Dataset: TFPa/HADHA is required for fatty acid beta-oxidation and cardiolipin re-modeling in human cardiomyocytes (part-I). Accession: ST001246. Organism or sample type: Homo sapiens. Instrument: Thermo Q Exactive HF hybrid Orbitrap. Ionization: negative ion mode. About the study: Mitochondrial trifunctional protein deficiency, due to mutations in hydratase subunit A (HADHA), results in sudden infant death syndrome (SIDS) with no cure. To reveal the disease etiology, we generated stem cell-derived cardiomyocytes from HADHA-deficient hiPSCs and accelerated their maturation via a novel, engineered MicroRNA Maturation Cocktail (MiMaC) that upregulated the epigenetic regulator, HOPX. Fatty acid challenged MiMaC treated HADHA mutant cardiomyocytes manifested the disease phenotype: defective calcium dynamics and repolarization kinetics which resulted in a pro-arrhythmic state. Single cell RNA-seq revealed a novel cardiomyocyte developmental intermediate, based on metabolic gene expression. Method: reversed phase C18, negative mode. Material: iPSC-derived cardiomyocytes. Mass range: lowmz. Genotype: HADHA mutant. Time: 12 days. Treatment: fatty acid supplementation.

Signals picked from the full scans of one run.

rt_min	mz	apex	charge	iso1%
12.67	216.934	1.0e6	-	-
12.67	136.891	7.2e5	-	-
12.67	185.911	5.1e5	-	-
12.67	174.933	3.9e5	-	-
12.67	287.114	2.5e5	-	-
12.67	100.936	2.5e5	-	-
12.67	132.922	2.0e5	-	-
12.67	398.899	1.4e5	-	-
12.67	274.893	1.4e5	-	-
12.67	102.931	1.3e6	-	-
12.67	158.891	3.0e5	-	-
12.67	301.912	2.1e5	-	-
12.67	379.269	2.1e5	-	-
12.68	272.096	5.3e5	1	13
12.68	595.048	3.4e5	-	-
12.68	220.020	2.9e5	-	-
12.68	132.966	2.8e5	-	-
12.68	407.284	2.7e5	-	-
12.68	159.938	2.5e5	-	-
12.68	142.943	2.1e5	-	-
12.68	471.041	1.8e5	-	-
12.68	187.097	1.8e5	-	-
12.68	255.073	1.4e5	-	-
12.69	344.136	4.6e5	-	-
12.69	166.032	4.4e5	1	11
12.69	128.034	2.7e5	-	-
12.69	256.974	2.5e5	-	-
12.69	302.089	2.3e5	-	-
12.69	159.985	1.8e5	-	-
12.69	130.951	1.8e5	-	-
12.69	173.006	1.6e5	-	-
12.70	142.995	7.9e5	-	-
12.70	226.963	6.6e5	-	-
12.70	157.011	6.4e5	-	-
12.70	102.956	3.0e5	-	-
12.70	170.006	2.7e5	-	-
12.70	155.991	2.3e5	-	-
12.70	308.966	1.7e5	-	-
12.70	155.001	1.7e5	-	-
12.70	194.988	1.3e6	-	-
12.70	387.027	7.4e5	-	-
12.70	202.987	7.1e5	-	-
12.70	455.014	6.3e5	-	-
12.70	240.978	5.9e5	-	-
12.70	523.001	5.7e5	-	-
12.70	129.975	4.2e5	-	-
12.70	201.025	4.2e5	-	-
12.70	398.988	3.9e5	-	-
12.70	384.971	3.6e5	-	-
12.70	154.995	3.1e5	-	-
12.70	284.991	3.1e5	-	-
12.70	299.006	3.1e5	-	-
12.70	334.951	2.9e5	-	-
12.70	466.975	2.6e5	-	-
12.70	125.042	2.6e5	-	-
12.70	452.956	2.2e5	-	-
12.70	188.971	2.1e5	-	-
12.70	390.969	2.1e5	-	-
12.70	348.966	1.6e5	-	-
12.70	187.009	1.5e5	-	-
12.71	156.990	4.7e5	-	-
12.71	316.985	3.5e5	-	-
12.71	220.960	2.9e5	-	-
12.71	331.000	2.7e5	-	-
12.71	174.954	2.5e5	-	-
12.71	413.003	2.3e5	-	-
12.71	302.963	1.9e5	-	-
12.71	370.952	1.8e5	-	-
12.71	322.982	1.4e5	-	-
12.72	316.104	4.1e5	1	13
12.72	212.056	2.1e5	-	-
12.72	116.024	2.0e5	-	-
12.72	166.993	2.0e5	-	-
12.72	248.997	1.9e5	-	-
12.73	123.901	3.4e5	-	-
12.74	116.933	9.5e5	-	-
12.74	212.059	3.2e5	-	-
12.74	396.972	1.4e5	-	-
12.74	212.926	1.7e5	-	-
12.74	211.229	1.7e5	-	-
12.76	282.948	1.9e5	-	-
12.76	364.952	1.3e5	-	-
12.76	331.267	1.3e5	-	-
12.76	118.923	1.5e5	-	-
12.77	258.901	5.3e5	1	22
12.77	185.911	1.9e5	-	-
12.77	431.193	1.7e5	-	-
12.77	200.945	1.5e5	-	-
12.78	200.858	4.6e5	-	-
12.78	198.897	2.9e5	-	-
12.79	134.894	9.4e5	-	-
12.79	117.927	5.6e5	-	-
12.80	143.990	4.7e5	-	-
12.81	212.134	5.7e5	-	-
12.81	212.100	1.5e5	-	-
12.85	212.928	1.9e5	-	-
12.85	211.227	1.8e5	-	-
12.86	200.892	2.2e5	-	-
12.86	122.035	2.2e5	-	-
12.86	212.056	1.6e5	-	-
12.90	134.894	9.4e5	-	-
12.90	143.990	4.3e5	-	-
12.92	118.040	4.4e5	-	-
12.92	212.021	4.1e5	-	-
12.94	212.926	1.5e5	-	-
12.94	131.035	1.3e5	-	-
